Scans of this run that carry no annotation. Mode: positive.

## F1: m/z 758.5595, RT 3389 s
M/Z | RelativeIntensity
184.0102 | 790
294.3455 | 158
295.3434 | 27
603.8735 | 27
617.7062 | 999
699.6384 | 153

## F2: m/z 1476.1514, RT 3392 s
M/Z | RelativeIntensity
97.8954 | 77
105.9121 | 67
117.0729 | 59
146.9249 | 57
184.0728 | 999
238.7955 | 59
375.4426 | 59
395.6824 | 91
438.1350 | 67
465.5030 | 58
472.1704 | 67
733.2161 | 68
1268.9261 | 79
1298.1829 | 261
1309.4813 | 94
1403.6122 | 104

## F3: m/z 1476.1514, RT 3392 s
M/Z | RelativeIntensity
503.4383 | 97
702.7345 | 125
705.7262 | 249
718.4799 | 84
720.9886 | 150
724.9524 | 199
730.7406 | 390
732.7645 | 694
744.7485 | 999
746.7625 | 459
751.8348 | 83
756.7495 | 197
758.7743 | 165
770.7489 | 113
772.0829 | 111
829.7568 | 104
929.6493 | 95
1417.3723 | 190

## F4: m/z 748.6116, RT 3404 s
M/Z | RelativeIntensity
184.0164 | 999
184.9967 | 285
186.0099 | 115

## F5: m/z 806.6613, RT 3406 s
M/Z | RelativeIntensity
184.1039 | 46
262.2462 | 29
382.2693 | 28
614.8038 | 41
623.5409 | 27
626.6744 | 999
628.7083 | 72
644.6647 | 499
747.6248 | 118

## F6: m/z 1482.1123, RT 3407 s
M/Z | RelativeIntensity
390.2136 | 151
720.6751 | 980
721.6687 | 675
722.7021 | 168
728.5188 | 154
729.7061 | 168
734.6833 | 624
735.7156 | 745
736.6725 | 259
746.7185 | 942
747.6447 | 999
748.6335 | 461
753.1085 | 162
753.7429 | 242
754.7437 | 152
760.6118 | 694
761.6971 | 689
762.6686 | 209

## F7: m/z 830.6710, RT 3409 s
M/Z | RelativeIntensity
184.0730 | 999
350.9016 | 63
357.2294 | 71
399.3019 | 106
446.3753 | 55
496.5484 | 72
544.5687 | 61
563.8383 | 94
566.5034 | 112
592.5781 | 258
656.3047 | 62
673.8712 | 124
689.4454 | 350
744.4924 | 57
771.6244 | 272
777.5422 | 225
803.2948 | 166
813.1516 | 459

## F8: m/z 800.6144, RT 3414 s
M/Z | RelativeIntensity
184.1311 | 999
198.2370 | 26
412.4264 | 56
432.3476 | 43
440.4959 | 27
502.4310 | 33
504.5897 | 21
548.5532 | 33
659.6384 | 45
677.8243 | 37
757.6252 | 316
758.8098 | 35
783.2538 | 71
784.8677 | 37
792.8289 | 76

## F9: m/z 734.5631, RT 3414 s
M/Z | RelativeIntensity
294.2856 | 999
295.2827 | 80
296.2795 | 55
430.3056 | 28
448.3936 | 43
580.7057 | 23
691.5623 | 29

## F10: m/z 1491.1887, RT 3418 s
M/Z | RelativeIntensity
718.6577 | 65
720.6322 | 155
734.6311 | 25
744.6099 | 571
745.6410 | 123
746.6500 | 999
747.6923 | 152
758.7546 | 98
760.6843 | 131
770.6356 | 82
771.8320 | 25
772.7084 | 124
784.7041 | 28
927.6089 | 83
928.6731 | 28
929.7990 | 46
1431.2864 | 65
1432.3765 | 24

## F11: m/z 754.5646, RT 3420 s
M/Z | RelativeIntensity
361.3110 | 170
362.3132 | 246
363.3348 | 124
392.3464 | 773
393.3386 | 999
394.3339 | 454
613.6511 | 87
735.6639 | 129
736.6816 | 230

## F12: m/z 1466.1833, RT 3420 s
M/Z | RelativeIntensity
718.7677 | 22
719.6979 | 62
720.6470 | 880
721.6615 | 29
734.6321 | 167
746.6297 | 999
747.6164 | 96
748.7147 | 24
760.6566 | 167
903.6538 | 88
929.7596 | 87
1407.2408 | 59

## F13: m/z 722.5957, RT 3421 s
M/Z | RelativeIntensity
124.9998 | 29
184.0730 | 999
185.0767 | 255
186.0774 | 103

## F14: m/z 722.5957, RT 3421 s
M/Z | RelativeIntensity
183.9924 | 999
184.9954 | 270
186.0049 | 107

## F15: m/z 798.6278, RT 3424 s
M/Z | RelativeIntensity
183.9786 | 999
185.0868 | 282
186.0965 | 170
350.3091 | 26
507.5363 | 23
508.5135 | 43
528.5866 | 22
591.6611 | 27
615.9178 | 33
657.6973 | 52
675.6859 | 59
700.9438 | 34
738.3053 | 28
739.6259 | 51
755.7351 | 76
780.9075 | 21

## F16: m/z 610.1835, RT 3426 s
M/Z | RelativeIntensity
149.0447 | 168
167.0552 | 40
221.0842 | 276
225.0426 | 28
239.0947 | 135
266.9990 | 35
281.0508 | 146
285.0094 | 286
299.0613 | 198
344.9766 | 45
355.0698 | 999
400.9843 | 118
415.0365 | 99
418.9947 | 67
489.0547 | 21

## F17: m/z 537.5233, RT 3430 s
M/Z | RelativeIntensity
113.1200 | 54
123.0832 | 31
139.1128 | 36
141.1511 | 149
151.1902 | 28
155.1293 | 245
169.1929 | 119
183.2350 | 146
225.2288 | 278
239.1720 | 116
281.1835 | 999
297.3184 | 271

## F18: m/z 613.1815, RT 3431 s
M/Z | RelativeIntensity
149.0446 | 313
221.0839 | 350
222.0842 | 249
223.0800 | 179
239.0947 | 143
282.0508 | 135
285.0087 | 261
286.0089 | 264
287.0063 | 269
288.0061 | 158
299.0606 | 161
300.0616 | 181
301.0587 | 178
355.0694 | 444
356.0700 | 963
357.0672 | 986
358.0670 | 999
418.0353 | 131

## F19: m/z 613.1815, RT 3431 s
M/Z | RelativeIntensity
221.0845 | 45
222.0991 | 51
223.1012 | 31
268.9767 | 21
281.1731 | 27
282.1413 | 34
283.0564 | 35
284.0543 | 28
355.0859 | 391
356.1028 | 788
357.0718 | 831
358.0852 | 999
372.1877 | 50
373.1327 | 48
374.1490 | 63
579.4429 | 27
580.2729 | 149
596.2637 | 87

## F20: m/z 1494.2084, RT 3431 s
M/Z | RelativeIntensity
720.7371 | 79
721.6761 | 93
746.6881 | 803
747.6725 | 999
748.6595 | 223
760.6477 | 132
761.6636 | 157
762.6962 | 31
772.6598 | 88
773.6678 | 120
774.7418 | 34
929.7634 | 70
930.7238 | 88
931.8781 | 28
1434.3210 | 56
1435.2825 | 24

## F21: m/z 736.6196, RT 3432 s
M/Z | RelativeIntensity
184.2132 | 134
186.1918 | 138
221.1562 | 143
294.2979 | 339
295.3556 | 277
296.3684 | 211
297.3403 | 96
440.3618 | 217
441.3512 | 80
465.7713 | 52
589.6741 | 374
590.6832 | 826
612.0930 | 557
612.8083 | 999
692.7319 | 150
693.3568 | 112

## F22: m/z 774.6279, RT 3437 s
M/Z | RelativeIntensity
183.9980 | 999
185.0098 | 300
186.0186 | 114
509.5486 | 33
633.7987 | 33
731.5883 | 202

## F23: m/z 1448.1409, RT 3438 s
M/Z | RelativeIntensity
392.3884 | 470
579.6256 | 730
617.6947 | 227
702.6456 | 143
720.6202 | 999
727.7214 | 343
728.6246 | 728
729.3809 | 199
746.7357 | 411
762.8680 | 162
772.8284 | 116
839.5382 | 100
865.6968 | 179
969.0770 | 182
1075.2760 | 124
1386.8518 | 209
1421.0088 | 191
1429.9213 | 126

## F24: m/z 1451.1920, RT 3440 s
M/Z | RelativeIntensity
536.5956 | 198
564.7927 | 223
581.5969 | 94
606.7239 | 95
692.6429 | 93
705.6688 | 700
718.5183 | 349
719.8435 | 89
723.6973 | 271
729.6401 | 347
732.5903 | 189
745.9703 | 138
746.6714 | 708
747.6196 | 999
748.2238 | 156
749.1000 | 99
1391.1555 | 110
1392.1132 | 108

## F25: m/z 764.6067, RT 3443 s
M/Z | RelativeIntensity
184.0610 | 619
185.0600 | 99
236.1041 | 133
264.2428 | 154
382.1457 | 53
383.2448 | 66
444.4535 | 56
455.3596 | 74
483.0615 | 60
500.2737 | 71
526.3871 | 65
584.6645 | 999
585.4071 | 81
586.5991 | 343
602.7626 | 296
641.5422 | 87
666.6228 | 195
721.5541 | 84

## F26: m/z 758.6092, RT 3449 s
M/Z | RelativeIntensity
184.0051 | 999
296.3268 | 78
420.2972 | 62
598.6926 | 41
634.5962 | 34
635.8343 | 64

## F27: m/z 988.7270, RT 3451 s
M/Z | RelativeIntensity
378.3354 | 999
390.0382 | 498
425.9501 | 240
438.2145 | 138
616.4502 | 120
647.4093 | 396
731.9564 | 461
826.8916 | 498
890.5804 | 389
891.2028 | 571
970.0465 | 785
970.7102 | 832
982.1614 | 205

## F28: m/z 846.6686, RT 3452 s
M/Z | RelativeIntensity
183.9949 | 316
462.4751 | 145
464.2870 | 451
465.3895 | 147
492.5291 | 48
503.5550 | 105
527.3816 | 105
648.7277 | 98
663.4046 | 86
677.8615 | 46
705.6838 | 542
723.6228 | 226
786.6187 | 297
787.6107 | 999
788.6322 | 295
800.6052 | 135
828.6102 | 289
829.6855 | 124

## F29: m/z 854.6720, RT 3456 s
M/Z | RelativeIntensity
184.1580 | 141
478.6688 | 110
486.2219 | 87
486.8881 | 35
505.5521 | 72
526.7328 | 66
532.3674 | 186
573.0970 | 71
615.5299 | 88
670.5587 | 58
671.6013 | 844
713.6057 | 152
795.7875 | 999
796.6278 | 148
811.4052 | 125
836.7898 | 419

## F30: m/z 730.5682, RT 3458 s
M/Z | RelativeIntensity
95.0859 | 31
109.1003 | 32
184.0728 | 999
337.2736 | 230
338.2766 | 332
339.2803 | 197
340.2922 | 137
341.2962 | 44
365.3030 | 84
366.3101 | 90
367.3128 | 83
392.2921 | 49
393.2967 | 56
484.1762 | 30
589.5535 | 230
605.5227 | 34
607.4274 | 29
730.5664 | 42

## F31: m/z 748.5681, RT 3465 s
M/Z | RelativeIntensity
183.9934 | 527
184.9832 | 117
186.0027 | 28
605.5950 | 95
606.6179 | 134
607.6002 | 999

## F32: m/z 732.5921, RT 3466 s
M/Z | RelativeIntensity
184.1075 | 721
305.3762 | 31
366.3181 | 88
478.5028 | 98
578.7888 | 55
584.6096 | 99
587.9141 | 99
609.6996 | 999
634.6133 | 105
635.7665 | 222
644.0176 | 61
646.1508 | 43
714.6920 | 165

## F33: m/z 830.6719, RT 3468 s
M/Z | RelativeIntensity
184.0524 | 752
489.4768 | 999
490.3244 | 705
491.2822 | 762
492.4152 | 639
545.3159 | 254
547.4191 | 418
548.9630 | 92
564.2959 | 521
674.4463 | 101
707.6885 | 293
711.4926 | 260
732.8328 | 224
743.6089 | 94
771.7483 | 655
794.8602 | 282
812.4288 | 313

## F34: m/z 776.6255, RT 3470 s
M/Z | RelativeIntensity
120.9661 | 24
125.0001 | 23
164.0080 | 48
184.0729 | 999
185.0766 | 279
186.0773 | 230
187.0808 | 52
733.5075 | 40

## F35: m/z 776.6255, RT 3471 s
M/Z | RelativeIntensity
184.0088 | 661
185.0657 | 287
186.0018 | 214
187.0699 | 40
385.2164 | 163
386.1066 | 43
390.2607 | 57
392.2857 | 768
412.4058 | 33
591.6143 | 864
633.6835 | 48
634.6747 | 30
635.6559 | 333
653.6365 | 99
678.6058 | 30
733.5837 | 999
734.3842 | 29
758.6935 | 170

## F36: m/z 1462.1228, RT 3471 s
M/Z | RelativeIntensity
142.9305 | 61
184.0728 | 999
297.1624 | 63
363.9094 | 59
379.0222 | 62
424.9388 | 62
480.5244 | 62
516.4172 | 61
605.5430 | 154
613.0718 | 73
622.1373 | 58
769.0957 | 66
825.5418 | 68
1263.0233 | 89
1268.9056 | 68
1298.4784 | 199
1389.9188 | 63
1403.5658 | 101

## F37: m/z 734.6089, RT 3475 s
M/Z | RelativeIntensity
184.0628 | 999
184.8947 | 67
415.7870 | 21
438.4651 | 63
479.4490 | 35
496.5552 | 54
587.6448 | 93
589.7158 | 97
610.0358 | 88
610.6381 | 74
611.6696 | 249
691.8741 | 37
716.5715 | 68

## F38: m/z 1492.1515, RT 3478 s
M/Z | RelativeIntensity
605.5745 | 217
719.6776 | 49
720.6475 | 140
734.7540 | 63
744.8545 | 36
745.7886 | 56
746.6789 | 999
747.6846 | 123
748.6999 | 27
760.6916 | 195
772.7107 | 319
773.6870 | 32
831.7661 | 21
929.8414 | 91
1433.2971 | 42

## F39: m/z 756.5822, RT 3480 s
M/Z | RelativeIntensity
95.0857 | 62
121.1011 | 25
146.9814 | 231
184.0728 | 999
294.3145 | 29
363.2886 | 92
364.2917 | 192
365.2950 | 105
391.3193 | 25
392.3237 | 58
393.3256 | 57
551.5433 | 86
573.5350 | 30
697.5140 | 125

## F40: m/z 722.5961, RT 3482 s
M/Z | RelativeIntensity
184.1418 | 423
185.1266 | 234
283.3206 | 51
301.2565 | 79
347.1893 | 178
483.4514 | 152
549.4698 | 32
576.7351 | 524
577.7178 | 199
598.6334 | 364
599.7889 | 78
625.8073 | 67
677.8217 | 192
679.7467 | 52
690.7786 | 292
693.8817 | 75
722.5919 | 999

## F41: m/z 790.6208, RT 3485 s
M/Z | RelativeIntensity
184.0187 | 999
185.0443 | 268
186.0446 | 105
605.6433 | 36

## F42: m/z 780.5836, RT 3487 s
M/Z | RelativeIntensity
251.1236 | 56
344.2382 | 94
524.5344 | 190
600.5272 | 103
721.6895 | 999

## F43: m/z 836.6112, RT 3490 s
M/Z | RelativeIntensity
146.9816 | 999
184.0729 | 474
265.2520 | 24
293.2833 | 26
467.2526 | 46
495.2833 | 21
631.5652 | 422
653.5462 | 813
777.5391 | 199
836.6121 | 66

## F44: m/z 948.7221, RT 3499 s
M/Z | RelativeIntensity
370.1152 | 526
490.3746 | 237
492.4762 | 220
526.4339 | 144
557.2589 | 444
579.4807 | 136
605.0221 | 126
692.3433 | 337
752.4589 | 278
786.0208 | 349
825.9943 | 110
872.7338 | 227
888.6764 | 300
906.8921 | 103
930.9008 | 999
944.5364 | 283

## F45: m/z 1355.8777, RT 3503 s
M/Z | RelativeIntensity
624.3435 | 180
724.3325 | 151
830.4062 | 144
831.5599 | 152
833.0693 | 187
870.5576 | 191
936.7358 | 161
1077.0327 | 134
1083.4983 | 152
1134.8328 | 159
1142.6152 | 167
1289.9980 | 198
1295.7450 | 143
1298.0111 | 168
1311.0653 | 158
1324.0773 | 185
1337.9583 | 999
1338.8291 | 392

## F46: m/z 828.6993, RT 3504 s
M/Z | RelativeIntensity
184.2251 | 679
412.2435 | 295
452.7294 | 401
488.3453 | 421
489.3547 | 274
509.3443 | 156
542.1832 | 341
544.4618 | 265
687.4659 | 163
701.0146 | 185
716.6521 | 191
747.7664 | 144
769.6741 | 999
784.5452 | 152
785.7527 | 447
792.6001 | 183
801.3519 | 192
803.3085 | 151

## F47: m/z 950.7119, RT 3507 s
M/Z | RelativeIntensity
238.1066 | 93
387.2332 | 153
492.3976 | 136
532.4203 | 136
605.7449 | 133
612.8606 | 196
640.2715 | 86
768.5398 | 186
788.5376 | 106
795.5895 | 263
810.9380 | 114
827.6411 | 999
893.9552 | 110
918.7931 | 102
931.6113 | 292
932.8624 | 403
933.9436 | 248
941.8168 | 160

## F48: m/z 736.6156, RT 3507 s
M/Z | RelativeIntensity
124.9998 | 30
146.9817 | 62
184.0731 | 999
185.0767 | 218
186.0774 | 79
266.2841 | 69
294.3156 | 310

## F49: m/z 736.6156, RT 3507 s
M/Z | RelativeIntensity
184.0710 | 175
185.0548 | 30
266.3198 | 195
416.6780 | 23
448.4433 | 60
535.4957 | 23
582.6823 | 22
583.5820 | 21
589.8079 | 272
590.6377 | 559
611.7374 | 653
612.6182 | 999
613.5258 | 44
614.6671 | 29
692.6547 | 28

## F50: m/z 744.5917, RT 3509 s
M/Z | RelativeIntensity
184.0273 | 999
185.1392 | 129
364.1414 | 27
406.4270 | 35
422.2699 | 21
462.3576 | 34
480.3701 | 104
503.5962 | 30
505.5272 | 39
604.5980 | 53
621.6173 | 25
647.7350 | 48
684.5183 | 29
685.5255 | 96
686.6891 | 38
699.1366 | 23
726.2135 | 31
727.7714 | 81

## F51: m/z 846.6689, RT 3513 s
M/Z | RelativeIntensity
184.1216 | 215
464.4189 | 127
482.6843 | 113
490.5095 | 108
493.4521 | 82
504.3894 | 128
542.6532 | 101
548.3979 | 166
639.6703 | 131
705.6425 | 397
723.6250 | 86
786.6050 | 133
787.6072 | 999
788.7092 | 139
795.8018 | 226
796.6864 | 116
803.7115 | 353
828.7969 | 147

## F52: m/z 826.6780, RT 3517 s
M/Z | RelativeIntensity
184.0724 | 230
478.2129 | 81
488.5741 | 115
529.2876 | 62
530.2737 | 101
542.5239 | 50
561.3866 | 79
577.6172 | 49
685.7601 | 48
701.7429 | 39
710.5514 | 111
767.6399 | 999
768.8601 | 139
769.7319 | 136
780.9926 | 66
798.6003 | 164
808.7101 | 117
816.3099 | 86

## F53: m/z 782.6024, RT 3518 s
M/Z | RelativeIntensity
516.3151 | 31
599.5031 | 33
602.7788 | 139
620.6071 | 61
723.6086 | 999
739.6836 | 53
764.9071 | 93
775.1332 | 54

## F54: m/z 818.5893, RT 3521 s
M/Z | RelativeIntensity
184.0625 | 85
614.9084 | 20
633.6375 | 206
677.6006 | 29
695.5793 | 21
759.6243 | 999
760.7970 | 23
775.7003 | 139
800.7328 | 58

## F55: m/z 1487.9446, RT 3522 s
M/Z | RelativeIntensity
683.6230 | 441
709.5297 | 983
718.7012 | 831
734.8606 | 388
742.6279 | 965
743.6842 | 544
744.7338 | 921
746.7198 | 995
766.6176 | 434
767.7281 | 405
768.5845 | 655
770.5946 | 999
772.7222 | 777
927.9314 | 312
960.0330 | 319
1121.4740 | 301
1341.9360 | 547
1469.8372 | 349

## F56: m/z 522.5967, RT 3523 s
M/Z | RelativeIntensity
184.0368 | 191
227.1118 | 641
258.1027 | 791
310.2027 | 442
311.2540 | 555
392.2437 | 294
504.4201 | 999

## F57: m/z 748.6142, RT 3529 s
M/Z | RelativeIntensity
184.0200 | 999
185.0057 | 262
186.0079 | 98
563.6249 | 94
605.6028 | 26
606.6233 | 37
607.6108 | 431

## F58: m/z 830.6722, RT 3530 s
M/Z | RelativeIntensity
184.0963 | 677
269.0780 | 221
338.3331 | 388
439.4598 | 357
453.3521 | 190
488.5859 | 390
489.2990 | 97
502.4157 | 202
548.1768 | 111
592.2967 | 127
632.9697 | 77
689.7906 | 269
771.6294 | 637
787.6875 | 200
798.5315 | 350
800.7084 | 251
812.4512 | 999
828.7975 | 245

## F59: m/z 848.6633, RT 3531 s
M/Z | RelativeIntensity
124.9996 | 52
184.0729 | 999
848.6567 | 525

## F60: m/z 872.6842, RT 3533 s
M/Z | RelativeIntensity
184.0527 | 502
464.4056 | 512
490.4149 | 365
492.3128 | 85
508.3861 | 118
563.6591 | 175
588.2650 | 75
589.3530 | 96
590.6036 | 104
687.7281 | 490
689.6575 | 288
731.7963 | 198
758.9299 | 81
785.7179 | 173
812.5928 | 354
813.6963 | 999
829.7701 | 138
854.2831 | 206

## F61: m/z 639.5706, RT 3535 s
M/Z | RelativeIntensity
200.1394 | 14
284.3204 | 171
299.2287 | 23
311.3414 | 242
312.3676 | 213
313.1582 | 28
319.3478 | 21
327.0580 | 29
328.3471 | 27
329.2621 | 21
357.3808 | 34
387.4291 | 16
415.3913 | 15
441.4880 | 19
583.4348 | 43
608.5366 | 17
621.6495 | 36
639.5648 | 999

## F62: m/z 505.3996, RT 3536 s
M/Z | RelativeIntensity
108.0706 | 74
282.0111 | 127
283.2448 | 27
293.1342 | 189
307.0694 | 126
416.9147 | 51
446.3543 | 999
447.4389 | 229
482.9185 | 54
487.3282 | 239
503.3813 | 47

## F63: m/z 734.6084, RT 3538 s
M/Z | RelativeIntensity
184.1279 | 999
185.1753 | 35
589.6848 | 245
611.6378 | 339

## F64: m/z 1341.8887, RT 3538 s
M/Z | RelativeIntensity
572.5819 | 177
595.5690 | 98
632.7228 | 213
682.2626 | 149
707.4932 | 245
862.4263 | 79
875.1920 | 147
881.9773 | 138
958.7207 | 141
976.6373 | 441
1011.1427 | 104
1016.9918 | 91
1099.3737 | 125
1179.8898 | 142
1281.6154 | 212
1297.3815 | 127
1298.5729 | 283
1323.9628 | 999

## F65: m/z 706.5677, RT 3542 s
M/Z | RelativeIntensity
184.0730 | 999
313.2733 | 121
314.2770 | 170
315.2799 | 98
393.2955 | 25

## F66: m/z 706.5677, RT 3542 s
M/Z | RelativeIntensity
380.3685 | 999
387.4399 | 212
435.4672 | 154
552.7152 | 394
583.4373 | 816
682.0973 | 770
684.3320 | 292
688.6831 | 788

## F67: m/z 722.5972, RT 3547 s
M/Z | RelativeIntensity
124.9996 | 50
184.0729 | 999
185.0765 | 251
186.0772 | 114

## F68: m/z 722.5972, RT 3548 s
M/Z | RelativeIntensity
184.0924 | 999
185.0247 | 207
186.0843 | 77
221.0530 | 23
479.5160 | 21
539.4747 | 25
576.5271 | 36
599.5089 | 54
662.4133 | 27
676.8629 | 44
703.7472 | 29
704.4080 | 67
705.5865 | 92

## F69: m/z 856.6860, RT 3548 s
M/Z | RelativeIntensity
183.9766 | 999
306.1368 | 61
328.3560 | 49
457.3349 | 47
551.6913 | 50
574.5361 | 58
594.4697 | 250
671.7703 | 48
676.8230 | 48
689.4376 | 48
758.6923 | 54
797.8080 | 231
803.6127 | 151
813.8646 | 122
837.8588 | 201
838.7913 | 203
848.0161 | 289
854.6582 | 99

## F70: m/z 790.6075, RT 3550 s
M/Z | RelativeIntensity
165.9570 | 22
184.0091 | 999
185.1071 | 288
186.1049 | 88
605.6212 | 469
731.6083 | 50
747.6226 | 55

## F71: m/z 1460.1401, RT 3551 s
M/Z | RelativeIntensity
364.2771 | 53
392.3622 | 219
730.5624 | 999
731.2972 | 98
980.7960 | 231
1006.9399 | 75
1274.1305 | 88
1280.8239 | 103
1391.7562 | 166
1442.9636 | 239

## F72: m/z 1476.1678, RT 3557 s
M/Z | RelativeIntensity
392.3283 | 44
603.5969 | 43
604.5505 | 25
605.6389 | 999
631.6185 | 27
730.6239 | 337
731.7163 | 35
732.9997 | 29
744.6383 | 39
745.7479 | 49
746.6335 | 932
757.5017 | 21
772.6736 | 63
996.8690 | 118
1362.0698 | 27

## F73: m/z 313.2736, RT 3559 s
M/Z | RelativeIntensity
81.0240 | 196
95.1087 | 249
95.9531 | 27
97.1276 | 182
103.1220 | 20
109.0507 | 151
117.1323 | 22
123.1420 | 131
131.0588 | 21
137.1372 | 123
151.1464 | 89
165.1682 | 85
173.1721 | 25
221.2090 | 168
239.2668 | 999
257.2339 | 994

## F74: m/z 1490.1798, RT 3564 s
M/Z | RelativeIntensity
118.1126 | 45
124.9999 | 108
156.8164 | 37
184.0729 | 999
208.9057 | 43
466.1003 | 45
546.1610 | 40
824.8474 | 41
881.7679 | 40
917.9602 | 44
941.0585 | 45
1003.0250 | 42
1164.7441 | 46
1223.3481 | 40
1263.9255 | 46
1268.4900 | 78
1297.2000 | 109
1364.5712 | 44

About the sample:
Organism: Homo sapiens
MS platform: LTQ Orbitrap Velos
Method: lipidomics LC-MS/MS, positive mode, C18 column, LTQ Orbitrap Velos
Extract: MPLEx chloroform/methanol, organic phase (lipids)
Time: 24 h
Strain: Calu-3
Treatment: pandemic H1N1 influenza virus (Cal04)
Material: cultured lung cells, lipid extract
Study: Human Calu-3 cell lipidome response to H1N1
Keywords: omics, lipidomics, H7N9
